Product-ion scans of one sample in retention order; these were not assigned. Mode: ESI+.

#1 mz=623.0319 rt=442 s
m/z|I(rel) %
289.9301|6
331.9423|10
351.9510|8
393.9634|20
413.9697|15
415.9667|12
455.9814|18
457.9792|5
475.9893|21
477.9848|38
540.0041|88
541.0068|10
558.0143|30
623.0322|100

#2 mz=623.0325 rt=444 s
m/z|I(rel) %
289.9306|6
331.9430|12
351.9502|7
393.9628|20
413.9711|11
415.9652|12
455.9833|19
457.9798|6
475.9883|20
477.9849|35
540.0040|88
541.0063|11
558.0153|32
623.0324|100

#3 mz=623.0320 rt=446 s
m/z|I(rel) %
289.9301|6
331.9438|10
351.9508|6
393.9633|18
413.9699|11
415.9667|9
455.9820|14
457.9797|5
475.9887|16
477.9850|33
540.0038|77
541.0074|9
558.0146|26
623.0315|100

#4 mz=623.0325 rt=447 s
m/z|I(rel) %
331.9431|10
351.9507|7
353.9464|5
393.9627|18
413.9700|11
415.9665|12
455.9824|16
457.9776|6
475.9889|18
477.9846|32
540.0046|82
541.0068|8
558.0153|26
623.0320|100

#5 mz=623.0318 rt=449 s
m/z|I(rel) %
289.9298|5
331.9434|9
351.9507|8
393.9628|17
413.9690|13
415.9659|11
455.9815|16
457.9792|5
475.9899|19
477.9847|32
540.0035|91
541.0059|10
558.0160|29
623.0322|100

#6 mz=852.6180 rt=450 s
m/z|I(rel) %
71.0499|4
113.1026|5
127.1202|7
184.0516|49
253.2750|9
667.6014|100
668.6060|61
669.6144|11
796.6270|5
850.6671|6

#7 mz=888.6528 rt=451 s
m/z|I(rel) %
104.0761|43
184.0520|26
368.0374|7
397.2384|5
482.3591|27
483.3649|9
502.4986|8
510.3874|25
520.5037|21
521.5104|10
544.3171|8
870.6490|13
871.6443|5
888.6517|100

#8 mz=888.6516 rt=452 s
m/z|I(rel) %
104.0762|36
184.0514|29
368.0423|6
482.3569|39
483.3601|11
500.4795|6
502.4951|12
510.3914|30
511.3894|12
520.5076|34
521.5099|9
587.5507|8
870.6444|13
888.6531|100

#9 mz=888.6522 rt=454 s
m/z|I(rel) %
104.0766|38
184.0522|19
368.0416|8
397.2340|6
464.3507|6
482.3589|21
483.3661|6
502.4936|9
510.3905|25
511.3962|7
518.4852|5
520.5027|24
521.5082|13
888.6485|100

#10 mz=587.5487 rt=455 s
m/z|I(rel) %
140.0420|5
558.0168|15
586.0428|5
587.5460|100

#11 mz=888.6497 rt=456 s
m/z|I(rel) %
104.0761|44
184.0527|24
264.2548|6
368.0401|9
482.3565|28
502.4953|13
510.3892|31
511.3926|10
518.4907|6
520.5050|28
521.5078|10
870.6417|7
871.6382|7
888.6500|100

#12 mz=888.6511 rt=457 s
m/z|I(rel) %
104.0762|39
105.0788|6
184.0533|17
264.2552|9
368.0432|14
482.3536|28
483.3582|7
502.4900|7
510.3907|18
511.3891|10
520.5076|24
521.5074|9
803.5411|6
888.6489|100

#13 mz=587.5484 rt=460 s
m/z|I(rel) %
80.9122|3
200.9306|4
483.2079|3
485.2215|4
499.2060|3
501.2186|3
512.2162|3
513.2357|3
528.2136|3
543.2308|3
558.0210|7
586.0416|5
587.5479|100

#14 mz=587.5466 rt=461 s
m/z|I(rel) %
104.0740|3
186.8802|2
349.2162|2
381.1481|2
421.2500|4
475.9966|3
530.3492|3
531.3506|2
543.2327|3
558.0160|6
586.0451|6
587.5488|100

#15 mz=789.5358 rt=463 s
m/z|I(rel) %
184.0516|6
301.1995|1
461.2194|1
689.5598|1
787.4575|1
789.5383|100

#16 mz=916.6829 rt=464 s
m/z|I(rel) %
104.0761|46
184.0511|22
264.2601|5
492.3777|9
510.3864|62
511.3919|11
536.3670|4
548.5361|13
549.5482|8
572.3458|7
587.5524|5
898.6682|8
914.6658|6
916.6809|100

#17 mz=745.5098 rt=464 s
m/z|I(rel) %
184.0519|40
185.0566|3
745.5098|100

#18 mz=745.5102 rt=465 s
m/z|I(rel) %
184.0515|86
745.5110|100

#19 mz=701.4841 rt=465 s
m/z|I(rel) %
644.0104|1
701.4830|100

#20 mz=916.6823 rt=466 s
m/z|I(rel) %
104.0764|51
184.0524|24
368.0481|10
492.3884|4
510.3895|54
511.3919|14
530.5264|5
548.5468|11
549.5421|6
572.3447|8
898.6667|7
899.6764|7
914.6557|5
916.6838|100

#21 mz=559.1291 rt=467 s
m/z|I(rel) %
142.9271|1
158.9391|1
225.0478|1
226.0448|1
226.8613|1
301.0447|1
356.0547|1
559.1296|100

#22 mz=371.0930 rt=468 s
m/z|I(rel) %
73.0116|10
91.0250|9
167.0323|16
168.0351|9
169.0117|10
266.9845|68
267.9874|10
268.9639|30
283.0172|8
284.9961|100
285.9928|20
286.9973|17
299.0503|47
300.0498|11

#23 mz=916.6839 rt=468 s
m/z|I(rel) %
104.0764|30
105.0806|4
184.0510|27
368.0438|3
482.3513|3
492.3770|6
510.3898|52
511.3924|9
531.5317|4
548.5294|12
853.5543|3
898.6693|6
899.6844|4
916.6829|100

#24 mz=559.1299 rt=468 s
m/z|I(rel) %
262.2351|1
299.0427|1
300.0498|1
559.1290|100

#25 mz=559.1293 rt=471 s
m/z|I(rel) %
128.9283|5
184.8663|4
240.1107|4
343.1841|5
559.1270|100

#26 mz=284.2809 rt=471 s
m/z|I(rel) %
72.0498|5
83.0505|4
88.0422|10
93.0375|5
102.0597|7
107.0543|6
133.0744|5
135.0895|7
144.1130|5
159.0904|4
197.1112|6
223.0918|5
227.1603|5
284.2827|100

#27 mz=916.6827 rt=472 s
m/z|I(rel) %
104.0759|55
105.0804|10
184.0528|17
226.9345|6
510.3904|53
511.3943|20
530.5228|5
531.5319|5
548.5402|17
572.3500|6
898.6763|14
899.6708|5
914.6407|5
916.6843|100

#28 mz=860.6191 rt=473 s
m/z|I(rel) %
97.0693|4
104.0765|58
105.0823|8
154.9839|4
184.0518|33
186.1065|4
464.3471|10
482.3554|73
483.3573|18
544.3123|10
737.5491|6
842.6182|10
843.6024|4
860.6217|100

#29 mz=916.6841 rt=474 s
m/z|I(rel) %
104.0773|41
184.0525|19
350.0337|5
492.3763|10
510.3895|36
511.3956|9
530.5320|5
548.5385|5
549.5402|6
572.3465|10
587.5451|5
898.6669|8
913.7220|6
916.6842|100

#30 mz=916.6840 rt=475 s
m/z|I(rel) %
104.0767|46
105.0797|7
184.0521|18
492.3746|5
510.3879|60
511.3949|24
512.3832|5
548.5367|20
572.3527|10
590.3703|5
898.6683|6
899.6895|5
914.6519|7
916.6840|100

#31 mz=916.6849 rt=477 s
m/z|I(rel) %
104.0768|27
105.0809|6
184.0518|29
226.9335|6
368.0433|8
510.3885|50
511.3959|23
530.5296|6
548.5364|8
549.5444|10
898.6670|10
898.6960|9
914.6600|5
916.6833|100

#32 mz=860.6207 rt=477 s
m/z|I(rel) %
104.0760|37
184.0528|30
222.0743|4
381.2884|7
405.2603|4
464.3429|6
482.3575|68
483.3578|26
484.3634|9
544.3148|6
558.3875|4
562.3135|4
842.6016|8
860.6183|100

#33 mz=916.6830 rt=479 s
m/z|I(rel) %
104.0764|35
105.0817|6
184.0533|15
492.3796|4
510.3887|54
511.3929|23
548.5339|15
549.5414|4
572.3475|4
591.3531|4
831.5295|4
898.6660|5
914.6483|6
916.6832|100

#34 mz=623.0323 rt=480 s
m/z|I(rel) %
289.9300|6
331.9434|10
351.9518|7
393.9633|19
413.9706|12
415.9647|10
455.9832|17
457.9763|5
475.9896|19
477.9856|33
540.0037|86
541.0070|9
558.0151|30
623.0322|100

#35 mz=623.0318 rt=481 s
m/z|I(rel) %
289.9306|5
331.9434|8
351.9516|8
393.9633|18
413.9697|11
415.9668|11
455.9823|15
457.9777|6
475.9906|17
477.9861|32
540.0038|83
541.0051|9
558.0156|25
623.0325|100

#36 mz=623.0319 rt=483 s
m/z|I(rel) %
289.9297|5
331.9424|10
351.9503|8
393.9630|20
413.9697|12
415.9664|12
455.9818|17
457.9774|6
475.9887|19
477.9849|31
540.0038|90
541.0076|10
558.0147|26
623.0311|100

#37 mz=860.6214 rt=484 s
m/z|I(rel) %
86.0628|4
104.0762|49
124.9706|5
184.0503|11
405.2617|6
435.3385|4
482.3570|41
483.3578|13
544.3143|10
562.3327|4
796.6199|4
842.6008|9
843.5915|5
860.6211|100

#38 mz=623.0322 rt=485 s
m/z|I(rel) %
289.9285|6
331.9424|9
351.9495|9
393.9626|18
413.9709|13
415.9662|10
455.9824|17
457.9771|5
475.9893|19
477.9850|34
540.0037|83
541.0057|10
558.0150|29
623.0316|100

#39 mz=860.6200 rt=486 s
m/z|I(rel) %
104.0756|48
105.0799|8
184.0523|19
226.9333|6
296.8592|4
339.1839|4
464.3517|6
482.3560|68
483.3597|11
544.3188|8
796.6335|6
842.6068|8
843.6403|6
860.6167|100

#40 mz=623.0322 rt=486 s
m/z|I(rel) %
289.9301|5
331.9434|10
351.9517|7
393.9632|19
413.9707|13
415.9656|11
455.9821|17
457.9776|5
475.9896|20
477.9850|34
540.0037|84
541.0065|10
558.0150|28
623.0316|100

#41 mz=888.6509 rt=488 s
m/z|I(rel) %
104.0767|42
184.0513|23
464.3410|4
482.3542|28
483.3556|10
502.4937|4
510.3876|27
511.3935|9
520.5051|12
521.5054|6
870.6447|7
871.6369|4
886.6328|5
888.6511|100

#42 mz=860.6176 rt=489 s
m/z|I(rel) %
104.0759|38
140.0419|7
184.0529|35
464.3465|7
465.3502|4
482.3561|44
483.3566|8
544.3162|5
562.3141|5
674.5733|4
796.6190|6
842.6122|12
843.6041|4
860.6190|100

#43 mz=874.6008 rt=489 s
m/z|I(rel) %
104.0783|11
207.9787|100
359.2901|9
429.2755|10
667.6061|37
668.6115|16
669.6171|9
686.6235|13
687.6164|15
689.5831|22
759.5365|11
788.5616|9
872.6453|11
874.5984|51

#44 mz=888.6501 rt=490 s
m/z|I(rel) %
104.0757|47
184.0518|26
368.0481|4
482.3574|39
483.3634|9
502.4927|6
510.3891|28
511.3953|9
520.5059|20
521.5141|4
544.3110|5
701.6057|4
870.6381|9
888.6510|100

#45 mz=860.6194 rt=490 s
m/z|I(rel) %
104.0764|41
154.9857|4
184.0518|25
464.3413|8
482.3584|68
483.3596|11
544.3114|10
545.3234|8
673.5752|4
737.5590|6
796.6227|9
842.6174|12
858.5905|6
860.6185|100

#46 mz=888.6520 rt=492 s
m/z|I(rel) %
104.0764|35
184.0522|17
368.0449|5
482.3563|27
483.3564|8
510.3877|22
511.3915|12
520.5084|18
544.3148|5
701.6106|7
702.6177|5
870.6402|6
871.6485|5
888.6519|100

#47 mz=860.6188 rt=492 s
m/z|I(rel) %
86.0634|4
104.0760|38
105.0797|5
184.0506|23
185.0548|6
347.2449|6
464.3491|9
482.3560|42
483.3615|12
544.3094|12
796.6285|7
842.6064|14
843.6044|4
860.6165|100

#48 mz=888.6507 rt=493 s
m/z|I(rel) %
104.0766|43
184.0529|31
482.3562|28
483.3570|6
502.5032|5
510.3916|23
511.3972|11
520.5080|9
544.3100|6
701.5994|9
702.6096|5
870.6396|10
886.6443|5
888.6506|100

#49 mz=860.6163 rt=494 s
m/z|I(rel) %
104.0759|41
166.0385|6
184.0525|24
185.0563|4
308.2885|5
464.3453|7
482.3560|51
483.3669|5
544.3101|8
546.3197|5
842.6033|10
843.6084|5
858.6045|6
860.6205|100

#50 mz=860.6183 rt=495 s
m/z|I(rel) %
85.0679|7
86.0624|5
104.0762|54
184.0515|47
226.9355|6
464.3475|9
482.3569|64
483.3562|20
544.3085|7
796.6110|7
842.6355|7
843.6161|14
858.5869|7
860.6197|100

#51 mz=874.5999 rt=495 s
m/z|I(rel) %
120.9376|11
184.0495|14
207.9780|100
208.9807|9
429.2672|8
667.6083|39
668.6071|26
686.6219|14
687.6212|8
689.5869|15
787.5673|21
788.5682|13
872.6486|15
874.5986|54

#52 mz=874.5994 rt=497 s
m/z|I(rel) %
104.0786|7
120.9367|9
184.0501|11
207.9789|100
667.6022|24
668.6180|18
685.6030|5
686.6224|12
689.5923|9
690.5941|7
787.5593|15
788.5742|5
813.5792|14
874.6017|52

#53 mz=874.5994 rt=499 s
m/z|I(rel) %
184.0551|9
189.9638|7
207.9785|100
208.9792|6
667.6020|30
668.6075|14
669.6096|6
685.6117|6
686.6199|12
689.5934|9
787.5698|13
788.5646|6
872.6456|8
874.5963|40

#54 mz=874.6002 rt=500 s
m/z|I(rel) %
85.0669|11
120.9362|7
184.0515|12
207.9789|100
534.3123|6
667.5999|34
668.5964|10
686.6095|16
689.5846|15
690.5893|8
787.5688|15
788.5707|6
813.5914|5
874.5970|55

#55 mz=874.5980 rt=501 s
m/z|I(rel) %
85.0678|5
113.1023|5
184.0537|11
207.9789|100
359.2837|6
534.3118|5
667.6071|12
668.6059|15
685.6204|6
686.6151|7
689.5887|9
787.5644|9
872.6551|10
874.6014|44

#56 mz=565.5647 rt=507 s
m/z|I(rel) %
158.9413|6
184.8647|10
262.2362|9
281.2793|12
282.2674|100
283.2704|12
284.7979|7
299.3002|11
300.2974|7
309.3169|14
310.2996|51
311.3029|16
325.2046|7
327.3288|6

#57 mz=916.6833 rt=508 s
m/z|I(rel) %
104.0762|67
184.0526|36
305.9730|8
368.0406|8
492.3734|8
510.3867|73
511.3880|20
546.5154|11
548.5469|9
898.6617|13
912.7417|9
913.7430|7
914.6329|10
916.6838|100

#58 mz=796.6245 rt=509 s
m/z|I(rel) %
146.9563|6
184.0520|100
185.0558|8
737.5471|11
796.6244|15

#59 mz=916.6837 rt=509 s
m/z|I(rel) %
86.0647|6
104.0763|40
105.0841|6
184.0528|19
510.3888|43
511.3926|18
512.3875|5
549.5356|4
572.3451|7
898.6910|9
899.6712|5
913.7506|5
914.6214|5
916.6820|100

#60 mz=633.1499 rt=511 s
m/z|I(rel) %
90.9441|1
184.8654|2
226.9343|1
284.8011|1
284.9991|1
357.0554|2
358.0612|1
432.0829|1
633.1501|100

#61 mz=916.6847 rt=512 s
m/z|I(rel) %
104.0763|41
184.0517|26
492.3818|8
510.3884|58
511.3911|16
548.5431|9
549.5309|6
572.3469|11
898.6687|8
899.6733|7
912.7272|6
913.7313|6
914.6439|6
916.6837|100

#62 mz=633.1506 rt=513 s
m/z|I(rel) %
158.9402|2
184.8647|2
185.8655|2
248.1104|2
339.1887|2
340.7691|1
346.7720|2
357.0613|3
633.1481|100

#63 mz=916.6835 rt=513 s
m/z|I(rel) %
86.0643|4
104.0768|33
184.0516|20
368.0501|6
492.3916|5
510.3873|53
511.3909|14
547.5176|4
548.5291|4
572.3456|6
898.6788|12
912.7329|8
914.6505|7
916.6846|100

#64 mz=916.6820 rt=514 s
m/z|I(rel) %
86.0664|8
104.0765|44
184.0494|25
264.2447|5
492.3732|9
510.3881|67
511.3828|16
548.5391|14
572.3569|7
899.6901|7
912.7239|8
913.7258|6
914.6694|6
916.6776|100

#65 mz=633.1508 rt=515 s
m/z|I(rel) %
184.8701|18
273.0897|5
357.0568|6
357.1878|5
407.2072|6
631.4843|5
633.1533|100

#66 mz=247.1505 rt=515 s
m/z|I(rel) %
107.0298|10
116.9253|5
117.9308|7
124.0588|100
125.0617|6
148.0612|19
165.0925|12
212.8613|6

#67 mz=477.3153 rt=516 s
m/z|I(rel) %
153.0296|22
184.8691|7
251.0316|5
365.1846|44
366.1874|4
477.3140|100

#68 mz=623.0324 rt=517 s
m/z|I(rel) %
289.9296|5
331.9430|9
351.9501|6
393.9626|17
413.9707|11
415.9663|13
455.9828|17
457.9801|5
475.9903|18
477.9846|34
540.0041|83
541.0070|9
558.0152|24
623.0318|100

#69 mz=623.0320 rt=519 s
m/z|I(rel) %
289.9305|5
331.9424|11
351.9503|8
393.9622|18
413.9711|10
415.9652|10
455.9828|15
457.9796|5
475.9887|21
477.9848|32
540.0040|82
541.0055|9
558.0145|26
623.0320|100

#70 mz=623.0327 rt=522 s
m/z|I(rel) %
289.9307|7
331.9436|11
351.9509|7
393.9621|18
413.9712|12
415.9661|12
455.9826|18
457.9768|5
475.9883|20
477.9840|33
540.0043|84
541.0066|10
558.0149|27
623.0326|100

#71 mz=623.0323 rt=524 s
m/z|I(rel) %
289.9293|5
331.9432|7
351.9514|5
393.9623|15
413.9696|8
415.9661|9
455.9820|16
475.9895|15
477.9843|27
478.9836|4
540.0035|78
541.0059|8
558.0142|23
623.0324|100

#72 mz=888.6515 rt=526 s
m/z|I(rel) %
104.0767|55
184.0524|38
207.9785|8
482.3631|25
483.3616|7
510.3877|28
511.3918|8
520.5034|11
544.3144|6
572.3500|7
701.6025|10
870.6420|9
871.6367|6
888.6486|100

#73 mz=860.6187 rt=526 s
m/z|I(rel) %
104.0767|31
146.9557|5
184.0527|22
284.8003|7
464.3503|5
482.3571|69
483.3639|7
485.3771|6
544.3080|9
796.6130|10
797.6241|6
842.6125|9
843.6094|7
860.6157|100

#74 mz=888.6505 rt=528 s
m/z|I(rel) %
104.0759|64
184.0508|19
482.3561|23
483.3589|8
492.3754|7
510.3881|39
511.3973|8
572.3472|6
701.6085|5
702.6224|7
870.6430|13
871.6432|4
886.6379|5
888.6541|100

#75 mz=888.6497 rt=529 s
m/z|I(rel) %
104.0761|45
184.0502|27
391.2711|7
482.3579|27
483.3580|13
510.3876|26
511.3924|6
520.5092|6
544.3127|6
572.3546|6
701.6066|8
870.6453|9
871.6439|9
888.6465|100

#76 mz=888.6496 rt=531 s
m/z|I(rel) %
104.0773|30
184.0525|34
207.9781|7
482.3567|33
483.3681|6
502.4944|5
510.3863|28
511.3998|9
701.6115|11
818.6069|4
870.6379|6
871.6335|6
886.6287|6
888.6541|100

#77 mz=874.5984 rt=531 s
m/z|I(rel) %
120.9379|12
184.0512|9
207.9789|100
219.0802|14
259.1504|11
667.6047|24
668.6077|17
685.6146|7
686.6188|10
689.5828|11
690.5803|7
787.5607|17
788.5723|7
874.5965|39

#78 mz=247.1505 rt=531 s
m/z|I(rel) %
74.9012|7
107.0303|18
124.0593|100
125.0597|13
148.0619|26
184.8658|5
212.8619|7

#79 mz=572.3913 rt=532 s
m/z|I(rel) %
184.8712|5
202.1033|9
248.1113|25
249.1131|5
266.1236|19
288.1088|5
317.1585|6
346.7740|6
348.1317|6
400.2398|13
460.2614|18
512.3669|21
513.3832|9
572.3904|100

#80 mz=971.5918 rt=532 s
m/z|I(rel) %
259.1536|8
443.2292|9
677.4007|10
703.4186|9
733.4285|12
734.4307|12
896.5173|6
897.5203|27
898.5255|23
938.5992|69
939.5984|44
940.6011|18
969.6532|7
971.5897|100

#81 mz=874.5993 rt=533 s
m/z|I(rel) %
184.0529|7
207.9789|100
208.9844|6
219.0804|8
226.9317|7
667.6053|44
668.6093|20
669.6130|7
685.6078|9
686.6361|10
689.5988|10
690.5933|10
787.5688|19
874.5950|52

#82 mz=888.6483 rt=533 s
m/z|I(rel) %
104.0761|42
184.0513|34
207.9783|7
482.3560|40
483.3699|8
492.3656|6
510.3889|27
511.3932|11
520.5074|5
701.6111|8
870.6334|11
872.6450|5
886.6241|6
888.6533|100

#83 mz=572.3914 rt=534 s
m/z|I(rel) %
202.1036|10
220.1153|6
230.0981|4
248.1120|20
266.1241|19
267.1278|4
346.7845|4
400.2370|18
401.2515|4
460.2619|24
461.2624|6
512.3662|14
513.3691|6
572.3906|100

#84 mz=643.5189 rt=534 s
m/z|I(rel) %
109.0704|6
184.8693|11
256.2525|7
262.2369|66
263.2388|10
264.2547|12
280.2506|39
477.3107|6
500.4789|98
501.4813|43
502.4896|14
518.4916|100
519.4935|33
520.5026|15

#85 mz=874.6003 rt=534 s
m/z|I(rel) %
85.0692|5
120.9379|11
146.9581|5
207.9787|100
259.1539|7
667.6036|22
668.6093|16
685.6119|5
686.6131|7
689.5878|15
787.5616|10
788.5684|5
872.6434|7
874.5947|35

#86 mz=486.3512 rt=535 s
m/z|I(rel) %
121.0729|3
182.8714|3
184.0544|3
184.8683|10
226.9347|4
262.0891|5
284.7967|5
374.2213|34
375.2272|2
379.1978|2
486.3497|100

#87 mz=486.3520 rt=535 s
m/z|I(rel) %
184.8673|12
190.8805|4
226.8747|3
226.9365|3
262.0905|6
284.8016|6
374.2213|36
375.2205|9
376.2284|3
486.3514|100

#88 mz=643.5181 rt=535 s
m/z|I(rel) %
184.8668|5
200.9325|5
262.2390|58
263.2414|18
264.2514|9
280.2505|27
281.2552|9
500.4800|100
501.4843|35
502.4908|19
518.4912|99
519.4929|37
520.5028|12
625.5027|5

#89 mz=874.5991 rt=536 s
m/z|I(rel) %
85.0676|8
120.9375|8
184.0517|6
207.9781|100
667.5956|20
668.6070|10
686.6166|13
689.5888|11
690.5945|12
787.5677|10
788.5701|8
813.5762|9
872.6508|8
874.5966|36

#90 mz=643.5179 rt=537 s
m/z|I(rel) %
97.0698|5
161.1087|7
245.2095|5
262.2372|82
263.2404|12
264.2548|7
280.2510|19
281.2526|6
500.4778|93
501.4828|38
502.4943|17
518.4899|100
519.4910|41
520.4999|14

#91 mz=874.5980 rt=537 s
m/z|I(rel) %
120.9374|10
184.0519|7
207.9791|100
667.5999|25
668.6081|13
669.6109|7
686.6149|8
687.6152|7
689.5890|12
787.5637|15
788.5733|9
813.5841|6
872.6569|7
874.6014|43

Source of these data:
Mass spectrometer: maXis
Study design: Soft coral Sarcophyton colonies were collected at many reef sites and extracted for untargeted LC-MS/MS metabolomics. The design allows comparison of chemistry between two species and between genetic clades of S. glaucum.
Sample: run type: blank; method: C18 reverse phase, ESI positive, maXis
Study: Sarcophyton coral samples from Palau
Repository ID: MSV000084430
